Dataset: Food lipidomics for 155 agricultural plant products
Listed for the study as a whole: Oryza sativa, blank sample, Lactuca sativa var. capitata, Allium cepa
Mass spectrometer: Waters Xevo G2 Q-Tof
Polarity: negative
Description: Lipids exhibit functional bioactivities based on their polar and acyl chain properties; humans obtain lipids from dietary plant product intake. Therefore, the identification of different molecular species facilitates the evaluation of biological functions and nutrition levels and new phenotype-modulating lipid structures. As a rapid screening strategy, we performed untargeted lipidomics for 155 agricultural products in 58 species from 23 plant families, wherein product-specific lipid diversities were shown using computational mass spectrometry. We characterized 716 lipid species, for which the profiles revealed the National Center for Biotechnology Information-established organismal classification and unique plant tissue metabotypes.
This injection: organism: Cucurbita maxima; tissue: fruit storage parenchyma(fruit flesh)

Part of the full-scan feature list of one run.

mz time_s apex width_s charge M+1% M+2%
110.037 331 2.3e2 1 - - -
845.588 331 3.4e2 2 - - -
896.578 331 3.0e2 2 1 70 -
182.834 332 2.9e2 2 - - -
895.668 332 4.2e2 2 - - -
831.591 332 3.9e2 5 - - -
970.688 332 3.8e2 2 - - -
665.540 332 3.7e2 4 - - -
842.595 332 3.2e2 2 - - -
655.513 332 3.0e2 2 - - -
956.702 332 2.6e2 1 - - -
840.565 332 5.2e2 2 - - -
828.579 332 4.7e2 2 - - -
324.715 332 3.0e2 2 - - -
1005.706 332 2.7e2 3 - - -
993.746 332 5.1e2 2 - - -
949.736 332 5.0e2 2 - - -
949.724 333 7.4e2 4 - - -
199.807 333 3.9e2 5 - - -
870.597 333 3.6e2 2 - - -
221.846 333 3.5e2 2 - - -
919.694 333 3.1e2 2 - - -
666.537 333 2.4e2 3 - - -
124.051 333 2.2e2 3 - - -
965.707 333 5.5e2 2 - - -
967.730 333 3.5e2 2 - - -
655.499 333 4.6e2 3 - - -
694.447 333 4.2e2 2 - - -
989.726 333 3.7e2 3 - - -
944.697 333 2.2e2 3 - - -
953.703 334 6.2e2 3 - - -
896.562 334 3.8e2 3 - - -
988.704 334 4.7e2 2 - - -
926.734 334 2.7e2 2 - - -
970.703 334 2.7e2 3 - - -
672.470 334 3.3e2 2 - - -
857.614 334 2.9e2 3 - - -
969.692 334 2.2e2 2 - - -
842.607 335 6.7e2 2 - - -
989.734 335 3.6e2 3 - - -
945.663 335 2.5e2 3 - - -
844.611 335 4.0e2 3 - - -
946.698 335 2.8e2 2 - - -
136.051 335 2.4e2 4 - - -
939.704 335 2.9e2 1 - - -
767.415 335 2.6e2 3 - - -
187.942 335 2.6e2 3 - - -
124.049 335 2.6e2 2 - - -
137.010 335 2.6e2 2 - - -
992.740 335 6.4e2 3 1 56 -
791.634 336 6.2e2 3 - - -
199.805 336 4.3e2 4 - - -
929.690 336 3.9e2 2 1 29 -
967.697 336 2.9e2 2 - - -
886.662 336 2.6e2 2 - - -
919.678 336 2.4e2 2 1 76 -
158.976 336 2.3e2 4 - - -
952.749 336 3.1e2 2 - - -
627.561 336 2.6e2 2 - - -
969.707 336 2.2e2 2 - - -
786.599 337 5.9e2 5 - - -
873.621 337 4.4e2 4 - - -
830.581 337 3.1e2 2 - - -
936.675 337 2.8e2 3 - - -
873.608 337 6.7e2 3 - - -
144.876 337 3.9e2 1 - - -
787.591 337 2.7e2 2 - - -
144.881 337 5.7e2 3 - - -
692.442 337 3.2e2 1 - - -
957.722 337 2.6e2 2 - - -
990.734 337 4.8e2 3 - - -
322.710 337 3.4e2 2 - - -
885.652 338 4.6e2 2 - - -
898.644 338 4.1e2 5 1 73 -
953.722 338 3.9e2 2 - - -
955.712 338 2.7e2 1 - - -
845.595 338 2.3e2 4 - - -
858.592 338 5.7e2 2 - - -
1053.732 338 4.6e2 2 - - -
638.591 338 4.5e2 4 - - -
124.053 338 3.8e2 2 - - -
320.716 338 3.3e2 6 - - -
951.739 338 7.4e2 5 - - -
989.721 338 4.7e2 1 - - -
123.057 338 3.7e2 1 - - -
786.608 338 3.1e2 4 - - -
974.723 338 2.9e2 2 - - -
843.602 338 2.2e2 1 - - -
962.659 338 6.7e2 1 - - -
921.683 338 2.4e2 3 - - -
920.691 339 2.7e2 1 - - -
842.609 339 2.6e2 2 - - -
695.468 339 4.7e2 1 - - -
162.836 339 2.3e2 2 - - -
952.758 339 6.7e2 3 - - -
973.737 339 4.4e2 2 - - -
1053.713 339 4.1e2 2 - - -
964.697 339 3.4e2 3 - - -
948.720 339 3.4e2 2 - - -
874.636 340 6.0e2 1 - - -
680.618 340 4.8e2 4 1 63 -
942.705 340 3.4e2 4 1 67 -
1025.722 340 3.4e2 3 - - -
873.631 340 5.7e2 2 - - -
696.614 340 4.9e2 3 - - -
1053.734 340 4.3e2 2 - - -
718.593 340 4.2e2 1 1 64 -
686.587 340 2.9e2 3 - - -
670.450 340 6.3e2 3 - - -
789.615 340 6.1e2 2 - - -
727.627 340 4.2e2 5 - - -
858.628 340 3.5e2 2 - - -
994.760 340 3.5e2 2 - - -
973.716 340 3.2e2 1 - - -
695.459 340 5.3e2 2 - - -
142.881 340 4.0e2 3 - - -
696.471 340 3.3e2 1 - - -
963.704 341 5.4e2 3 - - -
952.744 341 4.7e2 1 - - -
842.592 341 3.8e2 2 - - -
778.596 341 3.1e2 3 - - -
885.658 341 2.7e2 3 - - -
673.473 341 2.5e2 4 - - -
967.720 341 6.2e2 2 - - -
939.701 341 4.9e2 2 - - -
956.722 341 4.5e2 2 - - -
993.749 341 2.3e2 1 - - -
322.715 342 3.1e2 2 - - -
1001.711 342 2.8e2 3 - - -
718.603 342 2.8e2 2 - - -
932.730 342 2.6e2 3 - - -
983.742 342 2.6e2 1 - - -
844.597 342 3.5e2 4 - - -
692.442 342 3.1e2 3 - - -
747.506 342 2.5e2 2 - - -
804.582 342 2.2e2 3 - - -
100.934 342 2.2e2 2 - - -
969.739 342 5.3e2 4 - - -
918.719 342 4.4e2 2 - - -
857.651 342 3.6e2 2 - - -
922.582 342 3.0e2 2 - - -
973.730 343 5.8e2 4 - - -
856.637 343 5.2e2 5 - - -
754.426 343 3.9e2 3 - - -
485.286 343 2.7e2 5 - - -
931.724 343 3.2e2 6 - - -
673.489 343 2.5e2 4 - - -
903.685 343 2.2e2 1 - - -
945.698 343 4.2e2 3 1 74 -
695.477 343 3.0e2 3 - - -
691.433 343 7.6e2 9 - - -
974.733 343 6.8e2 5 - - -
964.721 343 5.4e2 2 - - -
1003.746 344 4.6e2 2 - - -
955.729 344 4.0e2 2 - - -
993.755 344 3.6e2 3 - - -
934.700 344 4.4e2 2 - - -
930.730 344 2.9e2 2 - - -
968.681 344 5.5e2 4 1 78 -
672.470 344 4.7e2 3 - - -
804.567 344 3.3e2 4 - - -
1002.750 344 3.2e2 1 - - -
693.442 344 6.4e2 3 - - -
142.879 345 3.2e2 2 - - -
927.677 345 3.0e2 2 - - -
137.013 345 2.5e2 3 - - -
769.436 345 3.7e2 1 - - -
791.409 345 2.6e2 1 - - -
831.592 345 2.5e2 3 - - -
134.034 345 2.3e2 3 - - -
982.712 345 4.3e2 2 - - -
948.705 345 3.8e2 3 - - -
871.704 345 3.2e2 2 - - -
100.935 345 3.0e2 4 - - -
981.723 346 6.0e2 3 1 50 -
973.744 346 4.4e2 5 - - -
873.624 346 4.4e2 2 - - -
979.648 346 3.7e2 2 - - -
830.604 346 2.7e2 2 - - -
995.750 346 2.6e2 2 - - -
984.705 346 2.6e2 2 - - -
802.566 346 3.3e2 3 - - -
160.843 346 2.7e2 2 - - -
876.629 346 2.3e2 2 - - -
975.726 347 4.6e2 1 - - -
991.750 347 3.8e2 2 - - -
694.449 347 3.6e2 2 - - -
142.882 347 3.6e2 5 - - -
123.053 347 3.6e2 2 - - -
979.764 347 2.9e2 2 - - -
883.655 347 6.3e2 4 - - -
957.740 347 5.6e2 5 1 72 -
962.717 347 3.5e2 1 - - -
906.674 347 4.8e2 2 - - -
814.624 347 4.2e2 4 - - -
944.707 347 3.1e2 2 - - -
965.712 347 2.7e2 2 - - -
920.665 347 2.5e2 2 - - -
527.450 348 4.4e2 1 - - -
945.702 348 3.5e2 2 - - -
949.737 348 3.3e2 2 - - -
767.416 348 2.9e2 4 - - -
1007.725 348 5.2e2 3 - - -
320.713 348 5.1e2 2 - - -
973.719 348 2.6e2 2 - - -
951.689 348 2.2e2 3 - - -
969.722 348 4.3e2 1 - - -
948.715 348 3.4e2 2 - - -
990.711 348 3.3e2 2 - - -
957.725 348 4.7e2 2 - - -
895.671 348 2.2e2 1 - - -
929.700 349 5.2e2 3 - - -
953.710 349 4.2e2 2 - - -
917.683 349 3.6e2 3 - - -
1002.758 349 3.4e2 4 - - -
869.654 349 2.5e2 3 - - -
695.467 349 6.0e2 2 - - -
873.617 349 5.4e2 2 - - -
970.704 349 3.5e2 6 - - -
919.682 349 2.6e2 3 1 88 -
485.285 349 2.5e2 2 - - -
127.050 349 2.4e2 2 - - -
195.813 349 6.3e2 5 - - -
898.577 349 4.3e2 2 - - -
870.603 349 3.6e2 2 - - -
975.754 349 3.5e2 3 - - -
124.052 349 3.1e2 1 - - -
952.708 349 3.1e2 2 - - -
157.934 349 2.2e2 2 - - -
197.809 350 7.6e2 3 - - -
696.460 350 2.6e2 3 - - -
831.606 350 3.0e2 2 - - -
789.625 350 2.2e2 1 - - -
670.461 350 5.4e2 2 - - -
320.717 350 5.1e2 7 - - -
946.708 350 3.9e2 6 - - -
100.932 350 2.5e2 2 - - -
847.628 350 6.7e2 4 - - -
692.441 350 4.6e2 2 - - -
929.716 350 3.9e2 2 - - -
769.437 350 3.0e2 2 - - -
1008.735 350 2.6e2 8 - - -
965.715 351 2.5e2 3 - - -
961.675 351 2.2e2 2 - - -
989.717 351 3.8e2 2 - - -
803.633 351 3.1e2 2 - - -
952.750 351 4.1e2 1 - - -
930.699 351 3.2e2 1 - - -
150.067 351 2.2e2 1 - - -
697.482 351 6.0e2 1 - - -
849.617 351 2.6e2 2 - - -
973.734 352 4.5e2 3 - - -
718.611 352 3.0e2 3 - - -
900.660 352 2.4e2 2 - - -
804.575 352 2.2e2 1 - - -
972.710 352 4.5e2 4 - - -
100.935 352 2.5e2 2 - - -
698.636 352 2.3e2 4 - - -
971.722 352 5.6e2 3 - - -
199.806 352 5.1e2 8 - - -
322.714 352 3.2e2 2 - - -
944.690 352 2.7e2 2 - - -
197.810 352 6.3e2 2 - - -
955.733 352 5.1e2 2 - - -
868.609 352 3.1e2 8 - - -
966.704 352 2.8e2 3 - - -
485.280 352 2.2e2 3 - - -
945.692 353 5.9e2 3 - - -
134.038 353 3.8e2 2 - - -
745.615 353 3.0e2 2 - - -
951.733 353 2.6e2 2 - - -
828.576 353 2.4e2 2 - - -
144.882 353 4.7e2 2 - - -
698.484 353 3.3e2 1 - - -
136.052 353 2.9e2 2 - - -
815.645 353 2.6e2 2 - - -
972.721 353 5.3e2 2 - - -
694.454 353 3.8e2 5 - - -
711.635 353 6.6e2 4 1 30 -
859.661 353 5.8e2 2 - - -
947.697 354 4.2e2 2 - - -
693.451 354 6.1e2 11 - - -
936.690 354 5.5e2 3 - - -
138.020 354 2.4e2 3 - - -
672.468 354 5.5e2 2 - - -
730.607 354 5.1e2 1 - - -
815.654 354 3.8e2 2 - - -
144.884 354 3.1e2 3 - - -
219.846 354 4.6e2 5 - - -
973.736 354 4.5e2 3 - - -
898.689 354 3.3e2 2 - - -
121.040 354 2.2e2 2 - - -
956.728 355 2.8e2 3 - - -
952.729 355 2.6e2 2 - - -
110.043 355 2.9e2 2 - - -
695.464 355 4.1e2 2 - - -
963.693 355 3.9e2 2 - - -
946.693 355 3.0e2 3 - - -
124.054 355 2.8e2 3 - - -
137.031 355 2.3e2 2 - - -
767.429 355 2.4e2 3 - - -
696.479 355 2.4e2 3 - - -
1027.734 356 6.3e2 2 - - -
727.624 356 3.6e2 2 - - -
816.653 356 2.7e2 2 - - -
926.656 356 2.4e2 2 - - -
875.638 356 7.6e2 6 - - -
989.716 356 5.6e2 2 - - -
106.043 356 4.0e2 2 - - -
740.636 356 2.8e2 3 - - -
870.630 356 4.2e2 4 - - -
136.050 357 3.0e2 2 - - -
980.730 357 2.4e2 3 - - -
975.733 357 2.2e2 2 - - -
900.655 357 6.9e2 6 - - -
876.637 357 6.6e2 3 - - -
697.483 357 6.0e2 2 - - -
221.843 357 2.2e2 3 - - -
158.973 358 2.5e2 2 - - -
231.932 358 2.3e2 2 - - -
1028.741 358 2.2e2 4 - - -
693.454 358 6.3e2 6 - - -
695.473 358 4.6e2 8 - - -
945.699 358 3.7e2 3 - - -
842.601 358 2.8e2 2 - - -
106.041 358 2.6e2 1 - - -
737.442 358 2.4e2 2 - - -
673.483 358 2.4e2 7 - - -
977.751 358 2.3e2 2 - - -
1003.738 358 4.6e2 2 1 61 -
697.498 358 3.9e2 2 - - -
886.687 358 2.9e2 2 - - -
692.434 358 2.5e2 3 - - -
1027.761 358 3.3e2 1 - - -
804.578 358 2.3e2 3 - - -
971.716 358 2.3e2 1 - - -
322.713 359 5.5e2 7 - - -
1002.710 359 4.8e2 3 - - -
946.714 359 3.2e2 4 - - -
162.840 359 2.2e2 2 - - -
791.632 359 7.0e2 2 - - -
993.742 359 2.8e2 2 - - -
979.764 359 6.0e2 2 - - -
956.729 359 5.9e2 2 - - -
838.646 359 5.1e2 2 - - -
897.687 359 3.1e2 1 - - -
850.630 359 3.2e2 2 - - -
949.732 359 2.6e2 3 - - -
158.977 359 2.2e2 1 - - -
187.940 360 4.0e2 2 - - -
947.705 360 2.5e2 3 - - -
983.735 360 6.5e2 6 - - -
973.717 360 4.1e2 3 - - -
1027.733 360 2.3e2 2 - - -
848.616 360 5.5e2 2 - - -
672.476 360 2.7e2 1 - - -
693.443 361 6.3e2 3 - - -
924.605 361 5.4e2 2 - - -
845.661 361 4.3e2 3 - - -
694.465 361 2.8e2 2 - - -
992.708 361 5.4e2 6 - - -
199.807 361 4.1e2 2 - - -
1089.645 361 2.3e2 3 - - -
894.615 361 2.3e2 2 - - -
984.736 362 5.7e2 2 - - -
144.882 362 5.7e2 2 - - -
953.694 362 4.8e2 3 - - -
1010.764 362 2.4e2 3 - - -
697.485 362 3.2e2 2 - - -
841.674 362 2.3e2 3 - - -
828.629 362 6.2e2 3 - - -
860.659 363 3.5e2 3 - - -
924.593 363 3.2e2 2 1 51 -
142.883 363 3.3e2 9 - - -
804.567 363 2.2e2 3 - - -
957.724 364 3.2e2 3 - - -
974.724 364 2.4e2 3 - - -
162.835 364 4.9e2 3 - - -
973.737 364 4.0e2 3 - - -
559.464 364 3.8e2 2 - - -
560.479 364 3.2e2 2 - - -
137.010 364 2.5e2 3 - - -
995.770 364 2.2e2 3 - - -
848.615 364 5.6e2 2 - - -
873.663 364 5.1e2 2 - - -
672.478 364 3.7e2 2 - - -
219.844 364 3.4e2 3 - - -
927.694 364 3.0e2 5 - - -
767.423 364 2.8e2 5 - - -
695.459 364 5.3e2 5 - - -
978.750 364 5.3e2 2 - - -
199.803 364 3.5e2 7 - - -
712.650 364 3.1e2 3 - - -
958.736 364 2.8e2 2 - - -
993.712 364 2.3e2 2 - - -
975.746 364 2.3e2 3 - - -
1011.759 364 2.2e2 2 - - -
670.448 365 6.2e2 2 - - -
956.720 365 2.5e2 3 - - -
320.715 365 2.7e2 2 - - -
